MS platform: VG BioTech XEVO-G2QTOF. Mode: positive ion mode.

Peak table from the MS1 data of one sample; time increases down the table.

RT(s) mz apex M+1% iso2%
352 163.042 1.9e2 - -
352 1023.396 1.7e2 - -
353 747.142 3.3e2 43 -
353 539.194 2.2e2 - -
353 153.129 1.9e2 - -
353 793.111 1.3e2 - -
353 591.141 1.2e2 - -
353 171.148 1.2e2 - -
354 632.287 4.6e2 - -
354 745.133 2.4e2 - -
354 633.282 2.3e2 - -
354 713.185 2.3e2 - -
354 513.192 2.0e2 - -
354 632.308 1.5e2 - -
354 501.213 1.3e2 - -
354 265.185 1.2e2 - -
356 110.019 2.8e2 - -
356 123.081 1.6e2 - -
356 750.124 1.5e2 - -
357 203.179 1.4e2 - -
357 713.173 1.2e2 - -
358 163.038 4.2e2 - -
358 565.210 1.7e2 - -
358 634.296 1.2e2 - -
359 564.198 4.0e2 - -
359 700.215 3.6e2 - -
359 644.260 2.2e2 - -
360 186.958 1.1e2 - -
360 269.226 1.6e2 - -
360 133.103 1.2e2 - -
361 224.163 1.6e2 - -
361 355.094 1.1e2 - -
361 564.184 1.3e2 - -
361 566.157 1.2e2 - -
362 169.977 2.1e2 - -
362 449.103 1.9e2 - -
362 484.210 1.7e2 - -
362 379.333 1.9e2 - -
362 102.034 1.6e2 - -
362 564.207 1.4e2 - -
